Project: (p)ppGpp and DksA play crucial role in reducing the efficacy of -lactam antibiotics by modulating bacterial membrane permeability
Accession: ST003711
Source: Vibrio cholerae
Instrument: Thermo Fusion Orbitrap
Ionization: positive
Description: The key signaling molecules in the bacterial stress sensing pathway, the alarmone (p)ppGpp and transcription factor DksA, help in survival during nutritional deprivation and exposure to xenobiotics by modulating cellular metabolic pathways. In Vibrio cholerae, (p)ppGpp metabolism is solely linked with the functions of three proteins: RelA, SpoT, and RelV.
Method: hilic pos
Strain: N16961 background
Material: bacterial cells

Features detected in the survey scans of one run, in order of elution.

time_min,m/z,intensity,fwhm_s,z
4.34,329.1725,7.6e3,18,-
4.34,298.0437,6.7e3,14,-
4.34,189.0524,6.4e3,39,-
4.37,244.7869,3.5e4,60,-
4.37,297.0582,3.2e4,191,-
4.37,116.0529,1.3e4,124,-
4.37,380.6725,1.2e4,50,-
4.37,684.2030,1.2e4,166,-
4.37,266.7531,9.8e3,59,-
4.37,263.1391,9.2e3,11,-
4.37,172.8514,9.1e3,55,-
4.37,81.0449,8.3e3,249,-
4.37,908.3840,7.3e3,34,-
4.37,564.4805,6.8e3,23,-
4.37,427.3783,5.9e3,28,-
4.37,122.0965,5.6e3,12,-
4.40,262.7580,7.6e4,60,-
4.40,336.6907,7.2e4,59,-
4.40,260.7609,7.0e4,60,-
4.40,114.8939,6.7e4,62,-
4.40,123.0792,5.5e4,256,-
4.40,139.9148,4.2e4,59,-
4.40,264.7554,3.5e4,60,-
4.40,394.6493,3.5e4,51,-
4.40,412.6206,3.2e4,57,-
4.40,322.7140,3.0e4,59,-
4.40,202.1438,3.0e4,23,-
4.40,396.6466,2.9e4,55,-
4.40,116.8910,2.7e4,60,-
4.40,188.8252,2.6e4,62,-
4.40,472.5765,2.1e4,53,-
4.40,408.6261,2.0e4,48,-
4.40,392.6520,1.9e4,57,-
4.40,466.5847,1.6e4,57,-
4.40,558.4884,1.5e4,27,-
4.40,798.7817,1.4e4,50,-
4.40,345.7385,1.3e4,41,-
4.40,378.6753,1.3e4,55,-
4.40,365.7072,1.1e4,50,-
4.40,528.5378,1.1e4,48,-
4.40,513.5722,1.1e4,35,-
4.40,820.6721,9.4e3,41,-
4.40,435.6451,9.0e3,46,-
4.40,604.4678,8.4e3,39,-
4.40,878.5049,8.1e3,35,-
4.40,273.8032,8.0e3,59,-
4.40,502.2437,7.6e3,83,-
4.40,207.1591,7.2e3,147,-
4.40,571.5309,6.7e3,43,-
4.40,569.5336,6.4e3,48,-
4.43,334.6934,5.0e4,59,-
4.43,338.6880,5.0e4,59,-
4.43,320.7167,4.3e4,59,-
4.43,186.8283,4.0e4,60,-
4.43,94.0653,3.7e4,358,-
4.43,318.7195,3.1e4,57,-
4.43,83.0605,3.1e4,303,-
4.43,486.5532,2.9e4,51,-
4.43,484.5559,2.6e4,51,-
4.43,340.6854,2.0e4,53,-
4.43,454.6052,1.8e4,51,-
4.43,452.6078,1.5e4,51,-
4.43,530.5352,8.6e3,50,-
4.43,493.6038,8.5e3,39,-
4.43,474.5740,8.5e3,55,-
4.43,302.7456,7.9e3,43,-
4.43,236.9153,7.4e3,78,-
4.46,410.6233,3.7e4,55,-
4.46,260.1605,3.5e4,18,-
4.46,350.3266,1.7e4,335,-
4.46,414.6181,1.7e4,48,-
4.46,248.7813,1.6e4,59,-
4.46,618.4444,1.3e4,34,-
4.46,324.7115,1.2e4,53,-
4.46,298.1164,1.1e4,20,-
4.46,304.7428,1.0e4,59,-
4.46,497.5982,1.0e4,57,-
4.46,511.5750,9.4e3,50,-
4.46,490.5480,9.0e3,48,-
4.46,456.6025,8.0e3,59,-
4.46,256.2636,6.8e3,66,-
4.46,282.2793,6.7e3,65,-
4.46,416.6153,6.5e3,25,-
4.46,611.1850,6.4e3,32,-
4.46,196.9524,6.3e3,21,-
4.49,402.2124,3.1e4,12,-
4.49,560.4857,1.8e4,50,-
4.49,398.6440,1.4e4,51,-
4.49,170.8544,1.4e4,60,-
4.49,468.0087,1.0e4,18,-
4.49,409.2716,7.4e3,78,-
4.49,676.4029,6.2e3,18,-
4.52,434.3125,2.2e4,5,-
4.52,620.4415,1.4e4,34,-
4.52,794.7874,1.3e4,44,-
4.52,258.1700,1.1e4,7,-
4.52,298.0969,1.1e4,71,-
4.52,215.1254,1.0e4,114,-
4.52,267.0724,9.2e3,9,-
4.52,800.7790,9.0e3,44,-
4.52,305.0283,8.5e3,14,-
4.52,362.9739,7.1e3,66,-
4.52,600.4725,6.8e3,35,-
4.52,108.0809,6.6e3,20,-
4.52,301.9541,6.0e3,16,-
4.55,268.1040,9.1e4,7,-
4.55,175.0017,5.8e4,9,-
4.55,308.0473,3.0e4,14,-
4.55,219.1339,2.8e4,20,-
4.55,314.0637,2.7e4,11,-
4.55,291.0700,2.5e4,9,-
4.55,276.1078,2.3e4,11,-
4.55,775.8555,2.3e4,23,-
4.55,544.5117,2.3e4,44,-
4.55,309.0421,2.2e4,12,-
4.55,796.7845,1.9e4,43,-
4.55,777.8523,1.7e4,12,-
4.55,779.8491,1.7e4,12,-
4.55,773.8580,1.6e4,11,-
4.55,224.0778,1.6e4,20,-
4.55,326.1096,1.5e4,18,-
4.55,546.5091,1.4e4,48,-
4.55,636.4157,1.2e4,25,-
4.55,821.7085,1.2e4,44,-
4.55,694.3742,1.1e4,37,-
4.55,634.4183,1.1e4,30,-
4.55,283.2246,8.3e3,154,-
4.55,602.4705,8.1e3,50,-
4.55,299.0541,7.6e3,98,-
4.55,391.8606,7.5e3,18,-
4.55,375.8866,7.4e3,20,-
4.55,70.0653,6.5e3,16,-
4.55,690.3794,6.3e3,20,-
4.58,180.1019,4.5e4,21,-
4.58,103.0543,2.8e4,25,-
4.58,246.1271,1.8e4,23,-
4.58,186.0761,1.7e4,20,-
4.58,364.0654,1.6e4,16,-
4.58,542.5145,1.5e4,50,-
4.58,373.8892,9.5e3,21,-
4.58,131.0492,7.7e3,23,-
4.58,710.3480,7.1e3,18,-
4.58,738.5281,6.5e3,20,-
4.58,139.1482,6.4e3,73,-
4.58,323.2986,5.7e3,28,-
4.61,333.9857,5.1e4,20,-
4.61,335.9830,2.3e4,20,-
4.61,226.0241,1.4e4,21,-
4.61,149.0598,1.2e4,25,-
4.61,721.5068,1.1e4,39,-
4.61,454.2929,6.5e3,21,-
4.61,243.9962,6.5e3,11,-
4.61,678.4001,5.7e3,16,-
4.64,241.9980,4.0e4,21,-
4.64,315.9306,1.8e4,23,-
4.64,290.1710,1.6e4,11,-
4.64,391.9444,1.5e4,20,-
4.64,393.9415,1.4e4,16,-
4.64,118.0652,1.4e4,32,-
4.64,378.1021,1.1e4,18,-
4.64,376.6782,1.1e4,44,-
4.64,309.2273,1.0e4,195,-
4.64,360.2131,1.0e4,9,-
4.64,317.9281,9.5e3,23,-
4.64,167.0833,9.4e3,11,-
4.64,469.8715,7.9e3,9,-
4.64,548.5064,7.4e3,46,-
4.64,540.5172,6.9e3,23,-
4.64,144.9822,6.8e3,21,-
4.64,356.3524,6.8e3,101,-
4.67,204.0867,7.4e4,20,1
4.67,244.0792,6.3e4,16,-
4.67,222.0972,4.1e4,20,-
4.67,136.1121,4.0e4,20,-
4.67,407.9183,3.3e4,20,-
4.67,468.5819,3.3e4,55,-
4.67,96.9219,3.0e4,66,-
4.67,409.9156,2.9e4,20,-
4.67,318.0118,2.8e4,20,-
4.67,483.8481,2.1e4,20,-
4.67,481.8509,1.9e4,20,-
4.67,467.8742,1.6e4,18,-
4.67,465.8770,1.6e4,18,-
4.67,557.7807,1.3e4,18,-
4.67,138.0550,1.3e4,20,-
4.67,482.5586,1.3e4,53,-
4.67,485.8454,1.3e4,14,-
4.67,320.0089,1.2e4,14,-
4.67,562.4831,1.2e4,48,-
4.67,299.9567,1.1e4,23,-
4.67,615.7393,1.1e4,12,-
4.67,411.9130,1.1e4,14,-
4.67,616.4472,9.8e3,43,-
4.67,559.7779,9.5e3,14,-
4.67,633.7106,8.9e3,14,-
4.67,389.8632,8.4e3,20,-
4.67,617.7366,8.3e3,14,-
4.67,662.4757,8.1e3,85,-
4.67,543.8040,7.6e3,14,-
4.67,539.8097,7.4e3,14,-
4.67,226.1802,6.9e3,114,-
4.67,839.2890,6.6e3,34,-
4.67,84.0445,6.1e3,39,-
4.69,470.5792,3.3e4,60,-
4.69,488.5505,1.9e4,48,-
4.69,631.7133,1.2e4,16,-
4.69,541.8067,1.0e4,18,-
4.69,246.1448,1.0e4,14,-
4.69,692.3767,9.9e3,25,-
4.69,525.2808,9.8e3,36,-
4.69,708.3508,7.1e3,18,-
4.69,281.9462,6.8e3,11,-
4.69,722.5099,6.6e3,27,-
4.69,281.0090,6.5e3,16,-
4.72,208.0137,4.6e4,18,-
4.72,157.0761,2.3e4,20,-
4.72,192.0397,1.4e4,18,-
4.72,125.1074,1.0e4,30,-
4.72,175.0866,8.4e3,18,-
4.72,156.9840,8.2e3,69,-
4.72,227.0863,8.1e3,12,-
4.72,145.0760,7.2e3,11,-
4.72,366.8918,6.3e3,7,-
4.72,701.4094,5.9e3,30,-
4.75,323.0389,8.5e4,11,1
4.75,188.0706,8.1e4,20,1
4.75,360.9948,3.1e4,9,-
4.75,354.2851,1.1e4,223,-
4.75,218.0924,1.0e4,20,-
4.75,219.0764,9.4e3,20,-
4.75,307.0650,8.4e3,7,-
4.75,133.0990,7.8e3,32,-
4.75,153.1274,7.5e3,48,-
4.75,210.0118,6.9e3,14,-
4.75,133.0860,5.6e3,25,-
4.78,162.0761,8.9e4,11,-
4.78,285.0830,8.5e4,9,1
4.78,159.0917,6.7e4,21,1
4.78,153.0407,5.6e4,18,-
4.78,243.0603,3.3e4,16,-
4.78,144.0656,2.5e4,12,-
4.78,460.9623,2.0e4,9,-
4.78,423.0064,1.8e4,21,-
4.78,334.1762,9.4e3,18,-
4.78,146.0601,8.8e3,16,-
4.78,511.9048,7.3e3,7,-
4.81,455.9433,1.1e4,29,-
4.81,284.1572,1.1e4,14,-
4.81,221.1384,7.2e3,73,-
4.81,407.0325,6.8e3,14,-
4.84,314.0639,2.4e4,7,-
4.84,382.0108,2.3e4,21,-
4.84,158.0839,2.2e4,12,-
4.84,130.0652,1.6e4,11,-
4.84,396.9909,1.5e4,23,-
4.84,754.0151,1.4e4,14,-
4.87,282.0834,6.6e4,16,-
4.87,283.0912,6.2e4,16,-
4.87,627.1285,5.5e4,16,-
4.87,184.0466,2.8e4,14,-
4.87,315.1048,2.6e4,16,-
4.87,298.0781,2.2e4,16,-
4.87,182.1176,1.5e4,25,-
4.87,313.0893,1.3e4,16,-
4.87,286.0781,1.3e4,18,-
4.87,284.0528,9.5e3,12,-
4.87,284.3819,9.0e3,7,-
4.87,598.1970,8.1e3,9,-
4.87,398.9884,7.9e3,18,-
4.87,148.0605,7.5e3,11,-
4.87,332.1201,6.4e3,11,-
4.87,245.0882,6.1e3,16,-
4.87,829.9438,6.1e3,12,-
4.87,827.9468,5.9e3,14,-
4.87,273.0830,5.9e3,11,-
4.87,190.0126,5.7e3,16,-
4.87,780.0305,5.6e3,14,-
4.90,589.1726,8.8e4,14,1
4.90,300.0939,6.9e4,14,1
4.90,323.0521,6.2e4,18,-
4.90,288.0938,3.0e4,18,-
4.90,299.1100,1.9e4,16,-
4.90,135.0302,1.9e4,14,-
4.90,338.0499,1.6e4,16,-
4.90,361.0141,1.6e4,25,-
4.90,888.2379,1.5e4,12,-
4.90,757.0061,1.5e4,16,-
4.90,314.0732,1.0e4,12,-
4.90,358.0994,1.0e4,12,-
4.90,689.4947,9.2e3,92,-
4.90,289.1253,8.1e3,12,-
4.90,337.0657,7.9e3,12,-
4.90,814.9644,6.9e3,12,-
4.90,168.0516,5.9e3,12,-
4.93,681.0759,4.5e4,16,1
4.93,153.0538,4.4e4,16,-
4.93,320.0393,3.5e4,18,-
4.93,737.0377,3.3e4,16,1
4.93,316.0888,2.1e4,16,-
4.93,362.0088,2.0e4,20,-
4.93,156.0517,1.8e4,18,-
4.93,282.8310,1.7e4,14,-
4.93,285.3756,1.7e4,12,-
4.93,566.1831,1.5e4,11,-
4.93,321.0471,1.3e4,14,-
4.93,565.1753,1.3e4,12,-
4.93,850.2824,1.3e4,12,-
4.93,284.0387,1.2e4,12,-
4.93,331.0999,1.1e4,14,-
4.93,284.1433,9.6e3,12,-
4.93,302.1500,9.1e3,11,-
4.93,113.0459,8.8e3,20,-
4.93,270.0831,8.3e3,12,-
4.93,281.0997,8.1e3,16,-
4.93,304.0889,7.9e3,11,-
4.93,177.0870,7.0e3,12,-
4.93,140.0567,6.1e3,9,-
4.96,753.0116,6.4e4,18,-
4.96,272.0990,4.4e4,16,-
4.96,344.0369,4.4e4,20,-
4.96,183.0626,3.5e4,16,-
4.96,663.1052,2.9e4,16,1
4.96,962.1707,2.6e4,14,1
4.96,680.0827,2.5e4,16,-
4.96,175.0900,1.4e4,11,-
4.96,628.1323,1.2e4,14,-
4.96,615.4039,1.2e4,16,-
4.96,151.0489,1.1e4,14,-
4.96,946.1967,1.1e4,11,-
4.96,382.0670,9.1e3,14,-
4.96,399.9827,8.9e3,18,-
4.96,343.1480,8.8e3,12,-
4.96,900.8767,7.4e3,14,-
4.96,103.0615,6.8e3,12,-
4.96,282.0673,6.8e3,11,-
4.96,326.0499,6.1e3,14,-
4.96,681.0585,6.0e3,11,-
4.99,227.0429,8.5e4,7,-
4.99,184.1332,6.4e4,7,-
4.99,755.0087,5.6e4,18,1
4.99,828.9413,2.6e4,16,-
4.99,189.0870,2.2e4,7,-
4.99,826.9442,2.0e4,18,-
4.99,812.9675,1.7e4,16,-
4.99,515.9932,1.7e4,12,-
4.99,478.0374,1.6e4,11,-
4.99,810.9701,1.4e4,16,-
4.99,830.9390,1.3e4,18,-
4.99,886.9001,1.1e4,16,-
4.99,346.2224,1.0e4,11,-
4.99,507.8759,9.9e3,30,-
4.99,884.9032,7.6e3,16,-
4.99,462.0635,7.0e3,11,-
4.99,300.1179,6.8e3,12,-
4.99,196.9438,6.3e3,11,-
4.99,101.1074,5.9e3,13,-
4.99,328.1365,5.8e3,11,-
5.02,433.9434,7.7e4,23,1
5.02,397.9849,6.0e4,23,-
5.02,380.0135,5.8e4,23,1
5.02,194.9457,4.4e4,16,-
5.02,543.8526,3.1e4,25,-
5.02,203.1390,2.5e4,7,-
5.02,471.9173,2.1e4,30,-
5.02,469.9201,2.0e4,32,-
5.02,232.9016,2.0e4,13,-
5.02,453.9461,1.5e4,25,-
5.02,902.8742,1.4e4,16,-
5.02,419.9668,1.1e4,20,-
5.02,178.9717,1.0e4,12,-
5.02,535.9959,1.0e4,11,-
5.02,202.1438,1.0e4,16,-
5.02,189.1234,9.1e3,20,-
5.02,500.0193,8.8e3,11,-
5.02,252.9043,8.0e3,13,-
5.02,581.1009,7.7e3,14,-
5.02,534.2911,7.2e3,30,-
5.02,137.1074,7.2e3,25,-
5.02,509.8734,6.9e3,29,-
5.05,545.8499,4.1e4,11,-
5.05,529.8759,3.0e4,11,-
5.05,619.7824,2.3e4,14,-
5.05,527.8787,2.1e4,13,-
5.05,417.9694,2.0e4,25,-
5.05,547.8472,1.9e4,13,-
5.05,603.8084,1.8e4,11,-
5.05,621.7799,1.8e4,9,-
5.05,306.8341,1.5e4,11,-
5.05,268.8783,1.5e4,16,-
5.05,146.1176,1.4e4,13,-
5.05,601.8112,1.2e4,9,-
5.05,617.7853,1.2e4,16,-
5.05,240.1707,1.2e4,18,-
5.05,531.8733,1.1e4,29,-
5.05,86.0602,1.1e4,20,-
5.05,104.0707,1.1e4,30,-
5.05,216.9276,1.0e4,21,-
5.05,679.7384,1.0e4,13,-
5.05,308.8316,9.8e3,13,-
5.05,605.8058,9.7e3,9,-
